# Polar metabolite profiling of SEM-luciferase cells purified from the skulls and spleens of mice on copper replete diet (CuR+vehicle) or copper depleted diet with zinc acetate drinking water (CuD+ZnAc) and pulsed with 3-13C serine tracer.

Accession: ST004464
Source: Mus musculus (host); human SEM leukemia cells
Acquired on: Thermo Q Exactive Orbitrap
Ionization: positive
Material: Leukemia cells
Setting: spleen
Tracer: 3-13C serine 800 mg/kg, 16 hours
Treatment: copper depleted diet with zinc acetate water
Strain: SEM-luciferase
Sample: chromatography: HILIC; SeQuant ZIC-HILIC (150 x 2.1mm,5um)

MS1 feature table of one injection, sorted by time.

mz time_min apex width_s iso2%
209.042 7.45 1.9e5 14 -
137.065 7.45 1.6e5 77 -
242.170 7.45 1.4e5 15 -
178.122 7.47 4.6e5 31 -
253.086 7.47 2.8e5 21 -
245.188 7.47 2.1e5 81 -
731.966 7.49 3.0e5 22 -
341.028 7.49 2.9e5 17 -
165.018 7.49 1.8e5 21 -
366.281 7.49 1.4e5 10 -
413.983 7.51 5.7e5 21 -
274.095 7.51 5.6e5 9 -
733.963 7.51 3.5e5 15 -
113.070 7.51 2.5e5 69 -
221.062 7.51 2.3e5 11 -
194.084 7.51 2.3e5 23 -
185.044 7.51 2.3e5 23 -
236.072 7.51 2.1e5 15 -
293.029 7.51 2.0e5 7 -
323.967 7.53 5.5e5 17 -
323.977 7.53 4.3e5 10 -
310.299 7.53 3.3e5 29 -
206.064 7.53 2.8e5 16 -
871.050 7.53 2.6e5 16 -
218.063 7.53 2.6e5 24 -
79.671 7.53 2.3e5 26 -
329.027 7.53 2.0e5 11 -
325.964 7.53 1.9e5 15 -
708.041 7.53 1.5e5 8 -
375.073 7.55 5.2e5 29 -
361.937 7.55 4.4e5 16 -
662.026 7.55 4.3e5 21 -
339.031 7.55 3.9e5 22 -
664.023 7.55 2.6e5 21 -
274.084 7.55 2.5e5 14 -
449.021 7.55 1.8e5 13 -
359.940 7.57 5.9e5 19 -
289.031 7.57 5.7e5 23 -
288.005 7.57 4.9e5 15 -
73.076 7.57 4.6e5 6 -
